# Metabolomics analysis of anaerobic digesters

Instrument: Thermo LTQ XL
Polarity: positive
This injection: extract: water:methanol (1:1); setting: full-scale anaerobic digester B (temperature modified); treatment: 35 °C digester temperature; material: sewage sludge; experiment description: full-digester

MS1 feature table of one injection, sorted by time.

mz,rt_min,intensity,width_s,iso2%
200.027,18.97,1.2e4,22,-
200.018,18.97,1.1e4,18,-
370.295,18.97,1.1e4,5,-
391.284,18.97,1.0e4,14,-
419.277,19.02,1.1e4,26,-
571.218,19.02,9.4e3,11,-
81.987,19.05,2.4e4,12,-
155.154,19.05,9.3e3,12,-
164.140,19.06,2.2e4,6,-
60.063,19.06,2.2e4,17,-
305.087,19.06,1.8e4,22,-
195.123,19.06,1.1e4,10,-
463.302,19.06,9.9e3,32,-
104.107,19.06,9.3e3,39,-
212.086,19.08,1.4e4,32,-
167.110,19.08,1.4e4,37,-
104.992,19.08,1.0e4,38,-
414.954,19.08,1.0e4,7,-
164.132,19.09,9.9e3,19,-
164.140,19.11,2.2e4,5,-
338.967,19.12,8.8e3,30,-
88.075,19.14,1.6e5,28,-
101.071,19.14,1.9e4,11,-
217.049,19.15,8.8e3,16,-
74.096,19.17,3.1e5,4,-
118.086,19.17,1.7e4,16,-
286.122,19.18,2.1e4,13,-
146.094,19.18,2.0e4,10,-
114.091,19.18,1.9e4,9,-
287.121,19.21,9.9e3,9,-
140.002,19.23,2.0e5,6,-
166.106,19.24,2.7e5,8,-
358.368,19.24,9.7e3,7,-
241.049,19.26,1.2e4,43,-
286.107,19.27,4.0e4,30,-
288.119,19.27,1.7e4,13,-
164.140,19.27,1.1e4,4,-
64.015,19.29,3.5e5,24,-
105.042,19.29,1.4e4,11,-
414.322,19.29,1.1e4,14,-
306.263,19.29,8.6e3,46,-
325.072,19.30,2.6e4,15,-
81.987,19.30,2.1e4,10,-
124.094,19.30,1.6e4,14,-
176.139,19.30,1.3e4,15,-
268.097,19.32,3.3e4,10,-
74.096,19.33,2.9e5,10,-
164.106,19.33,5.9e4,8,-
193.142,19.33,1.6e4,13,-
207.159,19.33,1.5e4,19,-
286.099,19.33,1.1e4,15,-
141.005,19.33,1.1e4,19,-
168.123,19.33,1.1e4,13,-
158.985,19.33,8.7e3,13,-
130.058,19.35,8.7e3,15,-
164.090,19.35,8.5e3,11,-
81.988,19.36,2.4e4,6,-
140.001,19.38,2.3e5,12,-
286.120,19.38,4.5e4,29,-
398.002,19.38,1.2e4,20,-
243.287,19.38,1.0e4,10,-
64.015,19.39,3.3e5,17,-
326.067,19.39,2.3e4,15,-
112.895,19.39,1.2e4,22,-
149.117,19.39,1.1e4,21,-
158.985,19.39,8.9e3,29,-
74.096,19.41,2.9e5,16,-
218.996,19.41,8.8e3,40,-
479.276,19.42,1.2e4,14,-
204.141,19.44,1.9e4,87,-
165.965,19.44,1.1e4,42,-
326.066,19.45,2.5e4,33,-
146.094,19.45,1.6e4,4,-
309.098,19.45,1.3e4,13,-
609.175,19.47,9.4e3,18,-
140.002,19.50,2.3e5,11,-
325.072,19.50,2.7e4,7,-
118.086,19.50,2.2e4,10,-
120.966,19.50,1.9e4,6,-
414.321,19.50,9.4e3,8,-
98.975,19.51,1.2e4,20,-
124.095,19.51,1.1e4,7,-
286.128,19.51,1.1e4,7,-
81.988,19.53,2.3e4,14,-
124.087,19.56,1.7e4,6,-
268.103,19.57,3.1e4,54,-
325.072,19.57,2.8e4,5,-
286.106,19.57,2.7e4,16,-
391.285,19.57,1.6e4,6,-
99.091,19.57,1.2e4,14,-
354.941,19.60,9.0e3,17,-
150.094,19.62,1.9e4,18,-
77.071,19.62,1.5e4,27,-
309.099,19.62,1.2e4,10,-
83.060,19.62,1.1e4,9,-
158.153,19.62,9.2e3,55,-
112.895,19.63,1.3e4,35,-
98.975,19.65,1.1e4,19,-
176.139,19.66,8.7e3,13,-
241.050,19.68,1.0e4,6,-
289.113,19.69,1.6e4,71,-
75.099,19.69,9.1e3,4,-
64.015,19.71,3.0e5,22,-
164.140,19.71,2.4e4,10,-
193.142,19.71,1.1e4,35,-
241.528,19.71,8.6e3,8,-
60.057,19.71,8.3e3,19,-
164.080,19.72,2.3e4,14,-
286.099,19.72,1.2e4,31,-
286.125,19.72,1.2e4,20,-
211.505,19.72,9.0e3,8,-
286.121,19.74,3.2e4,24,-
463.303,19.74,8.3e3,27,-
164.140,19.75,2.1e4,6,-
222.005,19.75,1.4e4,20,-
192.052,19.75,8.9e3,8,-
155.154,19.75,8.5e3,8,-
81.988,19.77,2.5e4,25,-
414.321,19.77,9.2e3,10,-
178.125,19.78,3.7e4,43,-
326.068,19.78,2.3e4,33,-
286.106,19.80,3.2e4,24,-
325.072,19.80,2.3e4,10,-
77.004,19.80,9.3e3,12,-
479.277,19.80,9.0e3,22,-
286.097,19.81,9.3e3,5,-
218.996,19.81,9.0e3,6,-
255.940,19.81,8.6e3,37,-
164.086,19.81,8.3e3,13,-
83.060,19.83,1.0e4,7,-
164.128,19.84,9.8e3,7,-
112.896,19.84,8.5e3,18,-
74.096,19.86,2.7e5,20,-
164.104,19.86,5.5e4,15,-
104.992,19.86,1.0e4,21,-
324.061,19.86,8.6e3,36,-
140.001,19.87,2.0e5,31,-
164.140,19.89,2.0e4,14,-
149.117,19.89,8.5e3,5,-
166.106,19.90,3.2e5,22,-
268.097,19.90,3.3e4,22,-
358.367,19.90,9.3e3,8,-
164.090,19.90,9.0e3,14,-
164.080,19.92,1.4e4,7,-
286.128,19.92,1.2e4,16,-
164.125,19.92,1.1e4,37,-
193.144,19.92,8.8e3,14,-
96.921,19.93,1.3e4,10,-
105.042,19.93,1.0e4,41,-
81.044,19.93,9.6e3,18,-
101.071,19.96,2.8e4,9,-
325.073,19.98,2.1e4,8,-
164.106,19.99,1.0e5,9,-
241.049,20.01,1.1e4,48,-
146.099,20.02,2.0e4,31,-
212.086,20.02,1.3e4,15,-
288.120,20.02,1.3e4,6,-
463.302,20.02,8.9e3,13,-
306.264,20.02,8.8e3,17,-
166.106,20.05,3.1e5,11,-
114.091,20.05,1.9e4,16,-
196.918,20.05,1.4e4,18,-
207.159,20.07,1.2e4,41,-
66.150,20.07,8.7e3,124,-
74.096,20.08,2.5e5,11,-
325.073,20.08,2.7e4,6,-
98.975,20.08,1.2e4,14,-
104.107,20.08,1.2e4,6,-
105.042,20.08,9.6e3,23,-
64.015,20.11,3.1e5,12,-
168.122,20.11,8.4e3,12,-
325.072,20.14,2.6e4,8,-
164.093,20.16,1.4e4,14,-
286.102,20.16,1.2e4,14,-
243.287,20.16,9.2e3,20,-
571.220,20.17,8.9e3,14,-
182.031,20.20,1.3e4,11,-
419.276,20.20,1.2e4,30,-
204.995,20.20,1.0e4,33,-
218.996,20.20,9.5e3,15,-
164.106,20.21,1.3e5,7,-
286.107,20.21,3.2e4,8,-
286.120,20.23,3.8e4,22,-
288.117,20.23,2.5e4,18,-
326.065,20.23,1.9e4,24,-
77.071,20.23,1.1e4,38,-
268.096,20.24,3.1e4,7,-
398.002,20.24,1.2e4,31,-
354.907,20.24,9.2e3,10,-
146.093,20.26,2.8e4,14,-
325.073,20.27,2.8e4,13,-
164.121,20.27,1.4e4,22,-
286.131,20.27,9.1e3,16,-
74.096,20.29,2.6e5,7,-
64.015,20.30,3.2e5,10,-
164.130,20.32,8.5e3,7,-
164.140,20.33,2.3e4,14,-
165.115,20.33,1.9e4,118,-
286.127,20.33,1.3e4,34,-
164.102,20.36,3.6e4,13,-
120.966,20.36,2.3e4,17,-
99.091,20.36,1.1e4,44,-
269.098,20.36,9.1e3,22,-
286.254,20.36,8.6e3,30,-
59.061,20.38,1.7e4,6,-
196.918,20.38,8.7e3,6,-
146.099,20.41,1.3e4,8,-
241.528,20.41,9.8e3,7,-
64.015,20.42,2.8e5,4,-
74.096,20.42,2.3e5,6,-
268.097,20.42,3.6e4,9,-
101.071,20.42,2.8e4,39,-
155.154,20.42,8.5e3,26,-
146.094,20.44,2.3e4,13,-
267.171,20.44,8.4e3,28,-
302.305,20.45,8.8e3,10,-
414.321,20.45,8.3e3,30,-
140.001,20.47,1.7e5,41,-
166.112,20.47,2.6e4,22,-
571.219,20.47,1.1e4,11,-
105.042,20.47,1.0e4,56,-
325.072,20.48,2.7e4,8,-
419.277,20.48,8.6e3,8,-
289.114,20.51,1.1e4,11,-
118.086,20.53,2.4e4,53,-
164.079,20.53,2.0e4,5,-
146.094,20.53,1.4e4,7,-
64.015,20.54,2.9e5,7,-
288.117,20.54,2.3e4,12,-
167.110,20.54,1.5e4,9,-
286.098,20.54,1.1e4,16,-
164.135,20.54,1.0e4,14,-
286.107,20.56,4.6e4,15,-
286.121,20.56,3.5e4,6,-
112.895,20.56,1.4e4,15,-
309.099,20.57,1.3e4,46,-
286.129,20.57,1.1e4,31,-
60.057,20.57,1.0e4,25,-
158.153,20.57,9.2e3,24,-
74.096,20.59,2.5e5,21,-
81.988,20.59,2.2e4,24,-
398.002,20.59,1.0e4,16,-
243.287,20.59,8.9e3,12,-
164.083,20.60,1.0e4,6,-
101.071,20.62,2.0e4,22,-
114.091,20.62,1.4e4,5,-
286.100,20.62,9.7e3,5,-
458.347,20.62,8.9e3,7,-
204.141,20.63,2.1e4,83,-
164.079,20.63,1.8e4,6,-
123.091,20.65,3.5e5,8,-
164.140,20.65,2.0e4,8,-
124.087,20.65,1.1e4,5,-
286.106,20.68,3.4e4,30,-
59.059,20.68,2.5e4,7,-
370.295,20.68,1.0e4,53,-
358.368,20.68,8.4e3,15,-
81.044,20.69,1.2e4,14,-
289.112,20.71,1.4e4,28,-
325.072,20.75,3.0e4,13,-
324.061,20.75,9.2e3,12,-
83.060,20.75,8.8e3,27,-
164.087,20.75,8.7e3,10,-
419.276,20.75,8.3e3,13,-
192.141,20.77,9.0e4,174,-
326.067,20.77,2.4e4,13,-
222.151,20.78,1.0e4,8,-
243.287,20.78,8.9e3,25,-
268.103,20.80,2.7e4,11,-
297.991,20.81,2.4e4,50,-
325.072,20.81,2.2e4,6,-
64.015,20.84,3.1e5,19,-
286.097,20.84,1.4e4,13,-
414.321,20.84,8.9e3,18,-
77.004,20.84,8.3e3,48,-
391.284,20.87,1.2e4,71,-
74.096,20.89,2.6e5,22,-
158.153,20.89,1.1e4,9,-
288.117,20.90,1.6e4,10,-
166.116,20.90,1.5e4,26,-
286.099,20.90,1.2e4,22,-
463.302,20.90,9.2e3,7,-
123.091,20.92,3.5e5,6,-
64.015,20.92,2.6e5,13,-
306.263,20.92,1.1e4,22,-
164.140,20.93,1.8e4,15,-
164.086,20.93,9.2e3,9,-
184.045,20.93,8.8e3,7,-
419.277,20.93,8.5e3,13,-
140.001,20.95,1.5e5,32,-
104.107,20.95,1.0e4,32,-
268.097,20.96,2.7e4,6,-
325.072,20.98,2.6e4,10,-
242.087,20.99,3.3e4,132,-
112.896,21.01,1.0e4,9,-
164.102,21.02,2.8e4,9,-
81.987,21.02,1.8e4,16,-
151.096,21.02,1.1e4,38,-
192.141,21.04,8.8e4,12,-
146.093,21.04,2.5e4,6,-
268.103,21.05,2.4e4,13,-
288.117,21.05,2.0e4,16,-
553.208,21.05,1.1e4,12,-
267.171,21.05,8.5e3,26,-
241.049,21.07,8.5e3,9,-
101.071,21.08,3.0e4,22,-
114.091,21.10,2.0e4,84,-
164.079,21.11,2.5e4,13,-
146.094,21.11,1.9e4,6,-
593.201,21.11,1.2e4,17,-
164.132,21.11,1.1e4,11,-
199.180,21.13,1.6e4,20,-
571.219,21.13,1.2e4,12,-
99.091,21.13,8.7e3,14,-
164.140,21.14,2.4e4,21,-
310.092,21.14,1.1e4,16,-
64.015,21.16,2.5e5,14,-
286.122,21.16,2.4e4,7,-
164.098,21.16,1.9e4,12,-
120.966,21.16,8.7e3,7,-
166.106,21.17,3.2e5,35,-
286.107,21.17,3.8e4,24,-
288.117,21.17,2.4e4,12,-
309.098,21.17,1.0e4,16,-
553.208,21.17,9.2e3,8,-
286.099,21.19,1.3e4,26,-
289.113,21.20,1.4e4,16,-
269.100,21.20,9.0e3,33,-
184.045,21.20,9.0e3,7,-
123.091,21.22,3.3e5,4,-
268.103,21.22,2.4e4,18,-
241.049,21.23,8.7e3,18,-
164.092,21.28,1.1e4,33,-
98.975,21.28,8.5e3,10,-
130.058,21.28,8.3e3,10,-
150.094,21.29,2.1e4,60,-
164.079,21.29,1.6e4,4,-
77.004,21.29,8.3e3,7,-
104.992,21.31,1.2e4,86,-
158.153,21.32,9.3e3,19,-
302.305,21.32,9.2e3,19,-
164.086,21.32,9.0e3,9,-
164.134,21.32,8.8e3,18,-
60.045,21.32,8.6e3,9,-
123.091,21.34,3.6e5,11,-
74.096,21.34,2.5e5,12,-
164.139,21.34,1.6e4,10,-
164.079,21.34,1.5e4,9,-
256.964,21.34,8.3e3,11,-
325.073,21.35,2.8e4,22,-
286.120,21.38,3.6e4,22,-
81.987,21.38,2.3e4,8,-
170.128,21.38,2.2e4,13,-
288.117,21.38,1.9e4,21,-
309.098,21.38,1.5e4,7,-
77.071,21.38,1.3e4,11,-
105.042,21.38,1.2e4,9,-
269.099,21.38,9.2e3,13,-
267.171,21.38,8.9e3,9,-
74.096,21.40,2.5e5,7,-
286.107,21.40,3.4e4,22,-
222.152,21.40,8.3e3,30,-
81.044,21.41,9.6e3,67,-
204.015,21.41,8.6e3,4,-
66.150,21.41,8.4e3,86,-
447.640,21.43,1.1e4,7,-
268.096,21.44,2.9e4,21,-
593.201,21.44,1.0e4,19,-
166.106,21.47,3.1e5,8,-
406.202,21.47,1.0e4,26,-
243.287,21.47,1.0e4,27,-
306.264,21.47,9.5e3,73,-
105.042,21.47,8.9e3,20,-
146.094,21.49,1.6e4,13,-
123.091,21.50,3.5e5,11,-
140.001,21.50,1.2e5,59,-
101.071,21.50,3.1e4,26,-
268.103,21.50,2.7e4,31,-
64.015,21.52,2.9e5,4,-
74.096,21.52,2.1e5,4,-
178.125,21.52,3.8e4,169,-
326.067,21.52,2.4e4,13,-
286.129,21.52,1.0e4,10,-
297.965,21.52,8.9e3,7,-
270.093,21.52,8.7e3,14,-
192.141,21.53,7.7e4,126,-
286.098,21.53,1.3e4,29,-
370.295,21.53,1.1e4,14,-
172.152,21.53,9.4e3,15,-
96.921,21.53,8.7e3,15,-
166.116,21.55,1.3e4,10,-
64.015,21.58,2.5e5,4,-
267.171,21.61,1.0e4,17,-
144.982,21.62,3.7e4,14,-
286.105,21.64,2.0e4,10,-
124.094,21.64,1.4e4,13,-
164.140,21.65,2.0e4,14,-
131.162,21.65,1.8e4,6,-
123.091,21.71,3.2e5,3,-
268.097,21.71,2.9e4,18,-
